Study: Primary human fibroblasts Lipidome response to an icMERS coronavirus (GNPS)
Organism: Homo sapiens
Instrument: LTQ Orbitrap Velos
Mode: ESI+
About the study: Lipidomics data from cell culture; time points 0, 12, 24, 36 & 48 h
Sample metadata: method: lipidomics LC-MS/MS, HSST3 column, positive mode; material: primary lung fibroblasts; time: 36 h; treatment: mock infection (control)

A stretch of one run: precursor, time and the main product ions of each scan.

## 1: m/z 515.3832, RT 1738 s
	(383.2978, 7)
	(389.2680, 6)
	(403.3341, 6)
	(427.2306, 8)
	(441.3180, 15)
	(455.3622, 10)
	(457.4212, 18)
	(459.2159, 72)
	(469.4491, 6)
	(471.2903, 13)
	(473.4549, 13)
	(479.5533, 10)
	(497.4121, 100)
	(498.4379, 28)

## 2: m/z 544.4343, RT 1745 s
	(309.3128, 16)
	(355.3829, 12)
	(383.4382, 18)
	(431.3873, 10)
	(481.2624, 10)
	(484.3507, 9)
	(485.3752, 12)
	(486.4298, 19)
	(488.3829, 10)
	(508.7160, 13)
	(509.4674, 19)
	(512.4125, 25)
	(526.4792, 87)
	(527.4363, 100)

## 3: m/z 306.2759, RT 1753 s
	(109.1392, 11)
	(124.1367, 12)
	(127.1505, 7)
	(135.0816, 7)
	(176.1702, 15)
	(180.1420, 11)
	(190.1397, 7)
	(243.1098, 7)
	(247.2100, 6)
	(250.2721, 11)
	(264.3236, 12)
	(287.2751, 38)
	(288.3457, 100)
	(289.2120, 47)

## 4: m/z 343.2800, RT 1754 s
	(101.0225, 4)
	(149.0594, 7)
	(282.3151, 5)
	(283.3182, 51)
	(287.2025, 4)
	(299.3111, 7)
	(301.3287, 10)
	(325.3284, 100)

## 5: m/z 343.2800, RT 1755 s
	(100.9835, 7)
	(119.0251, 23)
	(217.2367, 4)
	(231.0617, 55)
	(240.2294, 4)
	(243.0107, 6)
	(259.0754, 6)
	(283.3397, 10)
	(287.0941, 9)
	(299.3378, 4)
	(301.3205, 4)
	(325.3226, 100)
	(326.3911, 9)

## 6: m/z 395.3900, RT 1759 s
	(95.0968, 35)
	(109.0644, 66)
	(111.1037, 39)
	(123.0895, 53)
	(125.0822, 36)
	(137.0464, 42)
	(151.1039, 76)
	(165.1320, 50)
	(179.1661, 33)
	(191.1597, 30)
	(193.1747, 60)
	(233.2100, 32)
	(359.3769, 62)
	(377.3864, 100)

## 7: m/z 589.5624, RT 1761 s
	(306.2753, 90)
	(458.3809, 24)
	(487.4565, 10)
	(502.4781, 52)
	(529.4340, 15)
	(531.5173, 21)
	(533.3300, 12)
	(543.5255, 10)
	(545.4154, 15)
	(553.5682, 14)
	(557.5248, 15)
	(571.4849, 100)
	(572.4251, 30)
	(580.9016, 10)

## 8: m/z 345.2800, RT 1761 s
	(149.0547, 6)
	(173.0773, 7)
	(201.0838, 100)
	(219.1671, 13)
	(261.2638, 5)
	(327.3033, 22)

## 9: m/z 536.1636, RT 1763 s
	(149.0445, 67)
	(167.0549, 17)
	(221.0837, 12)
	(223.0630, 7)
	(225.0423, 9)
	(239.0943, 6)
	(281.0504, 66)
	(299.0609, 100)
	(326.9646, 10)
	(341.0165, 7)
	(344.9755, 33)
	(359.0274, 13)
	(363.3360, 7)
	(415.0355, 13)

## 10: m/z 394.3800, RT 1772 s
	(109.1128, 6)
	(123.1435, 5)
	(151.1344, 9)
	(234.2154, 6)
	(324.3780, 5)
	(335.3490, 6)
	(336.4178, 9)
	(338.3498, 6)
	(352.4071, 7)
	(358.3907, 8)
	(362.4191, 12)
	(366.4307, 7)
	(376.3909, 100)
	(377.3125, 55)

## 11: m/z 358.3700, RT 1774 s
	(123.1166, 9)
	(125.0429, 7)
	(151.1868, 25)
	(191.0965, 59)
	(232.2643, 16)
	(245.1562, 7)
	(274.2909, 35)
	(298.3281, 12)
	(302.3138, 11)
	(313.3778, 8)
	(322.3173, 19)
	(323.3088, 15)
	(340.3515, 98)
	(341.3158, 100)

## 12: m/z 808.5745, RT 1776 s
	(184.0728, 11)
	(199.1687, 100)
	(227.1999, 100)

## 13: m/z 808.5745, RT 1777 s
	(183.9786, 4)
	(199.0716, 65)
	(227.1077, 100)
	(459.3394, 5)
	(487.4030, 5)
	(749.6344, 7)
	(790.5822, 6)
	(791.5603, 42)

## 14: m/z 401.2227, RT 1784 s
	(311.3162, 20)
	(312.3403, 6)
	(345.1973, 100)
	(382.3752, 9)
	(383.3174, 18)
	(384.3533, 5)

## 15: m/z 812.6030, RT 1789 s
	(120.9658, 7)
	(171.1376, 13)
	(184.0728, 9)
	(199.1687, 97)
	(207.9975, 41)
	(227.2000, 100)
	(255.2310, 15)
	(605.5485, 11)
	(627.5311, 5)

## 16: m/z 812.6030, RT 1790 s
	(171.1434, 6)
	(199.0921, 66)
	(207.9024, 34)
	(227.1591, 100)
	(255.1412, 28)
	(359.3134, 5)
	(605.5996, 26)
	(627.5997, 79)
	(714.6234, 11)
	(725.5503, 34)
	(753.6760, 5)
	(794.6573, 15)
	(795.6837, 16)

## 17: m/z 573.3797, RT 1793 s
	(202.0390, 57)
	(203.0692, 60)
	(204.0907, 18)
	(220.1474, 13)
	(221.1459, 12)
	(461.4756, 49)
	(513.4225, 24)
	(515.4744, 31)
	(517.4092, 17)
	(537.5299, 17)
	(554.5704, 28)
	(555.5167, 100)
	(556.5337, 29)
	(564.1439, 16)

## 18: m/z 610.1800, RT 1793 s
	(149.0444, 11)
	(221.0836, 21)
	(239.0941, 12)
	(281.0502, 11)
	(285.0087, 14)
	(299.0607, 16)
	(311.2936, 83)
	(355.0689, 100)
	(400.9834, 7)
	(415.0352, 10)
	(418.9939, 5)

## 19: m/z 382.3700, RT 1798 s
	(228.1753, 4)
	(326.3766, 5)
	(354.4044, 100)
	(364.3131, 27)
	(365.3206, 8)

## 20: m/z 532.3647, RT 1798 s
	(133.0852, 8)
	(204.1016, 5)
	(239.1602, 8)
	(251.1609, 18)
	(369.3343, 7)
	(471.2811, 12)
	(473.3038, 5)
	(489.2939, 100)

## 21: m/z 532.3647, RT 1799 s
	(239.1884, 8)
	(251.2262, 8)
	(457.5061, 9)
	(469.5039, 8)
	(471.3393, 74)
	(472.4057, 16)
	(473.4583, 13)
	(474.3804, 15)
	(476.3649, 12)
	(489.3706, 60)
	(497.3912, 14)
	(513.5390, 23)
	(514.4411, 100)
	(515.3846, 97)

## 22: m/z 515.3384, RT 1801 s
	(403.2022, 21)
	(441.2540, 31)
	(459.2644, 100)

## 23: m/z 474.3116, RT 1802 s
	(325.3260, 30)
	(362.2029, 9)
	(417.2269, 7)
	(418.2737, 100)
	(418.9439, 4)
	(457.3546, 61)

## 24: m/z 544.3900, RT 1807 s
	(355.2236, 19)
	(457.3150, 86)
	(484.1873, 33)
	(485.3137, 10)
	(486.4665, 15)
	(487.4608, 18)
	(488.4190, 43)
	(500.5340, 15)
	(508.3643, 12)
	(509.3087, 21)
	(512.5212, 12)
	(525.5921, 44)
	(526.4659, 100)
	(527.3389, 64)

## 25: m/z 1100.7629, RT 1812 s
	(227.1657, 100)
	(227.8342, 6)
	(271.2619, 6)
	(359.3246, 12)
	(487.4489, 4)
	(857.7394, 8)
	(1082.8201, 7)
	(1083.8392, 28)

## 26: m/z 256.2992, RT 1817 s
	(137.1379, 4)
	(141.1248, 4)
	(196.1693, 19)
	(197.1326, 5)
	(210.1789, 10)
	(214.2052, 14)
	(220.2176, 9)
	(221.0846, 12)
	(238.1624, 100)
	(239.1591, 76)

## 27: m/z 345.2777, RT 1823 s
	(149.0799, 10)
	(173.1154, 7)
	(177.1581, 5)
	(187.0872, 6)
	(201.0813, 100)
	(203.1055, 4)
	(205.1282, 5)
	(217.1404, 11)
	(219.1216, 17)
	(233.1265, 5)
	(243.1513, 49)
	(289.1600, 6)
	(327.2378, 30)
	(328.2251, 6)

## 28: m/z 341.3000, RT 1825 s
	(81.0741, 14)
	(83.0923, 11)
	(95.0799, 24)
	(97.0806, 25)
	(109.0895, 21)
	(111.0818, 18)
	(123.0682, 20)
	(137.0981, 13)
	(170.0885, 9)
	(228.2177, 18)
	(249.2506, 13)
	(267.2493, 47)
	(285.2522, 100)
	(323.3218, 27)

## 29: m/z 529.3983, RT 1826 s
	(353.3266, 6)
	(397.3487, 7)
	(403.4371, 6)
	(409.3637, 5)
	(455.3324, 6)
	(469.4568, 15)
	(471.4904, 17)
	(473.4106, 22)
	(493.6013, 8)
	(497.4444, 5)
	(499.5266, 6)
	(511.4258, 100)
	(512.3522, 20)
	(520.7176, 5)

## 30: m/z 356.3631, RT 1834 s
	(295.3262, 26)
	(310.3460, 8)
	(338.3929, 100)
	(339.2488, 8)

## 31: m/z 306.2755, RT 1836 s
	(152.1324, 10)
	(180.0880, 11)
	(202.8160, 10)
	(222.2375, 24)
	(243.1699, 25)
	(252.9696, 9)
	(261.2753, 11)
	(262.1203, 14)
	(270.2902, 16)
	(271.2061, 11)
	(278.2580, 10)
	(287.3231, 10)
	(288.3336, 100)
	(289.1096, 76)

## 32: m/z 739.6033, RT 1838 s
	(399.3222, 11)
	(455.2809, 30)
	(607.5211, 7)
	(609.4247, 8)
	(641.5231, 15)
	(665.5106, 20)
	(679.5988, 15)
	(680.5469, 7)
	(681.5138, 14)
	(683.4709, 7)
	(695.6686, 9)
	(703.5775, 100)
	(721.5629, 47)
	(722.6964, 15)

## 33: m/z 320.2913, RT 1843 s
	(81.0931, 21)
	(95.0575, 13)
	(109.1204, 18)
	(123.0448, 11)
	(152.1320, 11)
	(194.2235, 14)
	(236.2300, 15)
	(262.2912, 13)
	(277.3148, 12)
	(284.2727, 11)
	(285.3169, 11)
	(301.3592, 35)
	(302.2456, 100)
	(303.1920, 53)

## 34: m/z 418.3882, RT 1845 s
	(111.1070, 5)
	(113.0439, 28)
	(131.0595, 100)
	(400.3811, 18)
	(401.2612, 15)

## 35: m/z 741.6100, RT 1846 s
	(440.4274, 16)
	(457.1738, 22)
	(459.2578, 14)
	(643.5887, 31)
	(667.6228, 15)
	(681.5247, 35)
	(682.5892, 29)
	(683.5487, 21)
	(703.5873, 16)
	(705.6195, 21)
	(706.6932, 100)
	(709.5270, 10)
	(723.5289, 75)
	(724.4812, 40)

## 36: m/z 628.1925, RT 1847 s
	(341.4120, 26)
	(371.2137, 25)
	(415.3223, 25)
	(515.8384, 17)
	(516.5133, 42)
	(542.4804, 37)
	(552.5300, 15)
	(568.4935, 24)
	(570.5208, 17)
	(592.7634, 23)
	(593.5045, 22)
	(609.6096, 22)
	(610.5033, 100)
	(611.5382, 84)

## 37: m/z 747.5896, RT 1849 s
	(406.3296, 20)
	(407.3489, 100)
	(408.3208, 12)
	(463.3989, 15)
	(481.3904, 33)
	(629.6302, 12)
	(729.6936, 10)

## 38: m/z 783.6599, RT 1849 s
	(146.9812, 18)
	(184.0727, 100)
	(185.0762, 12)
	(578.5186, 5)
	(600.5031, 13)

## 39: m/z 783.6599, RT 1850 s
	(184.0656, 20)
	(499.1595, 9)
	(599.6567, 7)
	(600.5800, 12)
	(653.5065, 7)
	(689.7310, 9)
	(707.6376, 10)
	(717.5387, 8)
	(723.5720, 30)
	(724.6573, 100)
	(725.5831, 14)
	(747.5638, 23)
	(765.6012, 56)
	(766.5470, 20)

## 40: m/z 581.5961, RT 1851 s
	(171.1376, 17)
	(227.1989, 10)
	(283.2619, 15)
	(284.2935, 20)
	(298.3094, 100)
	(337.0223, 12)
	(393.0844, 18)
	(469.1135, 8)
	(525.1793, 37)

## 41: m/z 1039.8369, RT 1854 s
	(184.0732, 6)
	(227.1635, 17)
	(228.1665, 6)
	(309.2785, 22)
	(310.2818, 12)
	(323.2246, 94)
	(341.2350, 71)
	(393.0708, 4)
	(397.2613, 27)
	(415.2695, 6)
	(681.5325, 100)
	(682.3923, 13)

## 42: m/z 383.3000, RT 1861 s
	(354.3720, 18)
	(355.3755, 25)
	(383.3015, 100)

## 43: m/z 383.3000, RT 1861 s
	(354.4321, 100)
	(355.4394, 52)
	(365.3534, 9)

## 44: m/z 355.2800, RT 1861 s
	(95.0854, 5)
	(109.1010, 4)
	(149.0593, 8)
	(177.0903, 8)
	(233.1529, 61)
	(285.0088, 16)
	(296.3293, 10)
	(299.1631, 100)
	(312.3252, 11)
	(313.3285, 7)
	(336.3242, 4)
	(337.3279, 5)

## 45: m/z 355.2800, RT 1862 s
	(112.9847, 17)
	(130.9806, 45)
	(233.1461, 33)
	(243.1009, 100)
	(266.9930, 12)
	(295.3252, 13)
	(296.3175, 13)
	(299.1759, 84)
	(309.3716, 11)
	(312.3485, 18)
	(313.3003, 12)
	(337.2982, 51)
	(338.2989, 9)
	(355.2787, 30)

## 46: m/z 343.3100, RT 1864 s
	(81.0873, 19)
	(95.0922, 25)
	(97.0971, 31)
	(98.0876, 19)
	(109.0995, 25)
	(111.1180, 22)
	(268.2691, 52)
	(269.2811, 28)
	(285.2823, 21)
	(286.2883, 100)
	(287.2806, 74)
	(324.3679, 18)
	(325.3441, 32)
	(343.3098, 60)

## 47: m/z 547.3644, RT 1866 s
	(397.3544, 6)
	(473.3999, 8)
	(487.4175, 17)
	(488.5151, 6)
	(489.5374, 13)
	(491.4248, 6)
	(501.5199, 6)
	(503.5402, 8)
	(511.4717, 12)
	(514.6010, 6)
	(515.5566, 17)
	(528.5821, 22)
	(529.4816, 100)
	(530.4164, 46)

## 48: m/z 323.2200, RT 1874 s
	(95.0853, 1)
	(97.1011, 1)
	(109.1009, 2)
	(111.1165, 1)
	(123.1166, 1)
	(137.1321, 1)
	(305.2832, 1)
	(323.2248, 100)

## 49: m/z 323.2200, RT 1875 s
	(97.0772, 8)
	(109.0575, 7)
	(111.1107, 7)
	(125.0850, 7)
	(137.0807, 7)
	(151.1875, 7)
	(168.1419, 8)
	(179.1587, 7)
	(239.2474, 7)
	(267.2299, 7)
	(287.2125, 9)
	(304.2552, 8)
	(305.2703, 100)
	(306.2466, 15)

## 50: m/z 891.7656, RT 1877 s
	(491.3122, 4)
	(607.4780, 100)
	(608.2677, 6)
	(644.4050, 5)
	(803.8419, 4)
	(804.6935, 18)
	(805.6122, 6)
	(831.5500, 8)
	(833.6609, 9)
	(846.5387, 6)
	(855.6560, 4)
	(856.6488, 6)
	(873.6141, 24)
	(874.6123, 18)

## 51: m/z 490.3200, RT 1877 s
	(321.1235, 5)
	(322.1273, 8)
	(377.1866, 38)
	(378.1898, 100)
	(433.2494, 12)
	(434.2525, 67)
	(490.3150, 27)

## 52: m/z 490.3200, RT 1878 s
	(378.2225, 9)
	(433.3327, 22)
	(434.2645, 100)
	(434.8657, 6)
	(472.4500, 5)
	(473.3538, 21)

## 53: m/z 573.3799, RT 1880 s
	(270.2969, 15)
	(271.2837, 8)
	(485.4081, 7)
	(497.3830, 10)
	(499.3183, 8)
	(513.3793, 12)
	(515.4529, 25)
	(517.3839, 8)
	(529.4761, 7)
	(537.5295, 7)
	(538.3856, 7)
	(554.5147, 27)
	(555.4614, 100)
	(556.4513, 14)

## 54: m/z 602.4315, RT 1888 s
	(489.3113, 9)
	(490.3247, 6)
	(515.3210, 100)
	(542.4868, 11)
	(543.4524, 11)
	(544.4435, 13)
	(546.4504, 12)
	(558.6545, 6)
	(566.5471, 5)
	(567.4001, 6)
	(570.3699, 6)
	(583.5916, 25)
	(584.5047, 79)
	(585.5225, 55)

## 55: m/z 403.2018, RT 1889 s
	(286.3122, 5)
	(291.0622, 4)
	(329.1717, 4)
	(347.1648, 100)
	(366.3668, 4)
	(384.3930, 11)
	(385.3720, 19)

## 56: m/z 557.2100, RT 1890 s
	(183.1608, 16)
	(340.0242, 12)
	(538.5915, 12)
	(539.6228, 44)
	(540.2697, 100)

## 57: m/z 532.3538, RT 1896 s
	(415.3209, 6)
	(420.3568, 14)
	(456.4073, 8)
	(469.1767, 7)
	(472.3304, 26)
	(473.4252, 13)
	(474.4691, 10)
	(475.3434, 19)
	(476.3370, 100)
	(487.4254, 6)
	(497.3288, 9)
	(513.6694, 13)
	(514.4883, 75)
	(515.3646, 54)

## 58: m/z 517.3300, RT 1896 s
	(227.2000, 13)
	(348.1431, 7)
	(349.1453, 8)
	(403.2020, 9)
	(404.2057, 60)
	(405.2083, 99)
	(460.2682, 26)
	(461.2712, 100)
	(517.3344, 29)

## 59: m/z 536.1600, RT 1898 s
	(104.1068, 4)
	(147.0652, 4)
	(149.0445, 48)
	(167.0550, 12)
	(221.0837, 11)
	(223.0629, 10)
	(239.0944, 7)
	(281.0503, 70)
	(299.0608, 100)
	(341.0168, 10)
	(344.9753, 13)
	(359.0275, 16)
	(415.0354, 56)
	(503.1065, 9)

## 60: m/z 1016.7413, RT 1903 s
	(227.2003, 100)
	(271.2294, 6)
	(359.2856, 7)
	(999.8131, 10)

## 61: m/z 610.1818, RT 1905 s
	(149.0444, 46)
	(167.0549, 11)
	(221.0837, 49)
	(225.0421, 7)
	(239.0942, 33)
	(266.9980, 17)
	(281.0502, 34)
	(285.0087, 94)
	(299.0607, 46)
	(344.9756, 16)
	(355.0689, 100)
	(400.9835, 26)
	(415.0349, 8)
	(418.9937, 14)

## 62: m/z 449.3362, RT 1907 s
	(123.0472, 5)
	(375.3156, 6)
	(389.3752, 14)
	(391.4040, 25)
	(393.3670, 7)
	(403.4479, 7)
	(413.3761, 14)
	(431.4496, 100)
	(432.4007, 5)

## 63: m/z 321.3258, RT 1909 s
	(109.1308, 12)
	(111.1288, 9)
	(123.0784, 9)
	(135.0943, 7)
	(151.1348, 12)
	(191.2000, 6)
	(195.2112, 7)
	(205.2295, 7)
	(207.2027, 7)
	(209.1834, 6)
	(225.1949, 7)
	(265.1697, 18)
	(285.2567, 7)
	(303.2760, 100)

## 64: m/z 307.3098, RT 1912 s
	(95.0659, 8)
	(109.1398, 9)
	(111.1508, 14)
	(125.1191, 10)
	(139.1618, 9)
	(149.1740, 7)
	(163.1910, 7)
	(179.2117, 8)
	(191.2304, 12)
	(247.0906, 7)
	(251.1118, 10)
	(279.3336, 10)
	(289.2935, 100)
	(290.0432, 8)

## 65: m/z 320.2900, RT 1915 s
	(95.0639, 14)
	(109.1133, 11)
	(135.1177, 11)
	(137.1630, 10)
	(151.0985, 7)
	(163.1549, 5)
	(165.1236, 11)
	(249.2709, 6)
	(250.2133, 8)
	(263.2816, 12)
	(292.2200, 5)
	(301.3004, 52)
	(302.2838, 100)
	(303.2021, 8)

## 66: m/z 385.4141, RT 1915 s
	(188.0826, 6)
	(189.0904, 22)
	(217.1216, 100)
	(324.3248, 4)

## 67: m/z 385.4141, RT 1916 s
	(189.0869, 10)
	(217.1185, 100)
	(325.3793, 5)
	(329.2377, 5)
	(367.3284, 18)
	(368.3799, 6)

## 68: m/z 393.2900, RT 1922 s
	(113.1033, 28)
	(114.0995, 17)
	(149.0090, 47)
	(150.0365, 47)
	(151.0437, 33)
	(262.2591, 15)
	(263.2466, 14)
	(279.2437, 17)
	(280.2254, 51)
	(281.1933, 83)
	(335.3730, 70)
	(351.3722, 13)
	(375.3802, 100)
	(376.3009, 20)

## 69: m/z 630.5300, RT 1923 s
	(475.4576, 9)
	(476.4590, 15)
	(518.5004, 100)
	(519.4906, 29)

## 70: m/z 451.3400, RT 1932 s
	(169.1815, 6)
	(391.4203, 9)
	(392.3617, 11)
	(393.3740, 7)
	(395.3262, 5)
	(405.4259, 5)
	(415.5054, 7)
	(419.4195, 9)
	(433.4031, 100)
	(434.3781, 9)

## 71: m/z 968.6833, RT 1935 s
	(227.1482, 100)
	(227.8051, 6)
	(487.3260, 5)
	(594.2198, 22)
	(951.7175, 16)

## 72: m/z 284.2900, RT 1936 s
	(127.1381, 5)
	(170.1705, 5)
	(178.1514, 5)
	(224.2580, 28)
	(225.2624, 5)
	(228.2819, 7)
	(238.2922, 6)
	(239.1563, 7)
	(240.2657, 7)
	(242.2719, 17)
	(256.2768, 6)
	(266.2192, 100)
	(267.2041, 55)

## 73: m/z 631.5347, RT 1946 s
	(364.3830, 4)
	(476.4236, 7)
	(477.4451, 20)
	(519.4783, 40)
	(520.4579, 100)
	(521.1165, 6)
	(614.6110, 5)

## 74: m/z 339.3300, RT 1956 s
	(97.1357, 5)
	(123.0658, 4)
	(213.1802, 7)
	(227.2040, 5)
	(241.2335, 6)
	(255.2804, 8)
	(269.3235, 5)
	(279.1465, 6)
	(283.2596, 17)
	(293.3670, 5)
	(303.3370, 27)
	(321.3275, 100)
	(322.2681, 6)

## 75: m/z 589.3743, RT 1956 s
	(530.4301, 100)
	(531.4337, 14)

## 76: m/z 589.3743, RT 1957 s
	(477.4030, 11)
	(501.4189, 13)
	(504.0142, 11)
	(527.5240, 9)
	(529.4437, 37)
	(530.4922, 100)
	(531.5057, 33)
	(543.6235, 8)
	(544.6379, 8)
	(553.5362, 14)
	(557.4440, 9)
	(570.5504, 7)
	(571.5098, 78)
	(572.4437, 9)

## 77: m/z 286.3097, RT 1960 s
	(154.0446, 4)
	(177.1678, 10)
	(226.1552, 6)
	(268.2559, 100)
	(269.1317, 35)

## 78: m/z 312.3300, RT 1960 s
	(311.3153, 15)
	(312.1521, 1)
	(312.1699, 1)
	(312.1844, 1)
	(312.2034, 1)
	(312.2188, 1)
	(312.2375, 1)
	(312.2534, 1)
	(312.3258, 100)
	(312.3585, 18)

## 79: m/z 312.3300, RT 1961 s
	(150.1620, 8)
	(152.1832, 8)
	(199.2027, 19)
	(213.2252, 26)
	(240.2827, 25)
	(241.3040, 21)
	(255.2209, 32)
	(267.3198, 13)
	(268.2971, 9)
	(270.3210, 16)
	(276.2563, 13)
	(284.1886, 17)
	(294.3557, 100)
	(295.2537, 25)

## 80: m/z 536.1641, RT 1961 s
	(104.1068, 11)
	(147.0652, 5)
	(149.0445, 55)
	(167.0549, 13)
	(221.0838, 11)
	(223.0630, 10)
	(239.0940, 6)
	(281.0504, 70)
	(299.0609, 100)
	(326.9648, 6)
	(341.0167, 9)
	(344.9754, 20)
	(359.0274, 15)
	(415.0353, 45)

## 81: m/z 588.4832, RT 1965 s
	(308.3530, 9)
	(315.2604, 10)
	(399.1790, 10)
	(414.8559, 9)
	(528.7376, 13)
	(529.4391, 10)
	(530.4989, 72)
	(532.4067, 10)
	(552.5391, 15)
	(553.4750, 19)
	(556.5427, 14)
	(569.5424, 9)
	(570.5457, 100)
	(571.4862, 67)

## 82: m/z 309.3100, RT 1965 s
	(81.1109, 15)
	(83.0664, 24)
	(95.0645, 18)
	(97.1298, 27)
	(109.0890, 34)
	(111.0978, 20)
	(123.0812, 33)
	(137.1132, 16)
	(151.1466, 24)
	(165.1734, 21)
	(195.1629, 14)
	(207.2148, 14)
	(253.2413, 18)
	(291.2335, 100)

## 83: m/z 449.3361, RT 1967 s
	(137.1256, 4)
	(165.1255, 4)
	(335.2182, 4)
	(375.3391, 6)
	(376.3008, 6)
	(389.3692, 27)
	(391.4103, 14)
	(393.4425, 9)
	(417.4668, 6)
	(421.3436, 5)
	(431.4330, 100)
	(432.3847, 9)

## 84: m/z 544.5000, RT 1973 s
	(140.0351, 6)
	(293.2187, 5)
	(405.3637, 44)
	(406.4173, 5)
	(413.2875, 5)
	(431.3778, 11)
	(432.3911, 100)
	(433.3768, 8)
	(487.4394, 7)
	(488.3307, 21)
	(489.3845, 7)
	(526.4466, 19)
	(527.3464, 11)

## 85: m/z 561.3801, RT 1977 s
	(485.3520, 8)
	(487.3751, 10)
	(501.5328, 41)
	(502.4469, 23)
	(503.5421, 34)
	(505.5688, 8)
	(515.5717, 8)
	(516.4896, 10)
	(525.4740, 15)
	(526.3937, 9)
	(529.6476, 8)
	(542.7245, 23)
	(543.5063, 100)
	(544.4702, 32)

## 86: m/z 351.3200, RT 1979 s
	(165.1470, 7)
	(193.1537, 7)
	(207.1876, 12)
	(225.1730, 8)
	(239.1737, 8)
	(249.2582, 7)
	(253.2242, 7)
	(267.2353, 13)
	(281.2347, 7)
	(295.2099, 7)
	(305.3123, 14)
	(315.3321, 11)
	(321.3306, 13)
	(333.3175, 100)

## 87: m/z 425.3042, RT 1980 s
	(219.1208, 9)
	(233.1344, 7)
	(267.1553, 6)
	(313.1965, 8)
	(323.2566, 9)
	(341.2765, 18)
	(351.3087, 8)
	(365.3793, 7)
	(369.2649, 100)
	(381.3450, 26)
	(397.3066, 11)
	(406.4422, 14)
	(407.3840, 47)
	(408.4428, 8)

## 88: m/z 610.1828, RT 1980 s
	(149.0446, 16)
	(167.0551, 4)
	(221.0839, 28)
	(239.0945, 14)
	(266.9981, 4)
	(281.0505, 14)
	(285.0090, 28)
	(299.0611, 21)
	(344.9763, 4)
	(355.0693, 100)
	(400.9838, 11)
	(415.0355, 10)
	(418.9944, 6)

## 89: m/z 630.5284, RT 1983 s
	(475.4845, 9)
	(476.4539, 11)
	(518.4460, 100)
	(519.1824, 5)

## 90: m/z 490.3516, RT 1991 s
	(151.0685, 7)
	(329.1867, 17)
	(433.5319, 4)
	(434.4145, 5)
	(455.3594, 21)
	(471.6746, 5)
	(472.6555, 31)
	(473.3908, 100)

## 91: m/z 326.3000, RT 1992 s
	(249.2118, 8)
	(267.2487, 100)
	(268.2038, 15)
	(284.2605, 10)
	(294.2603, 4)
	(308.3131, 9)
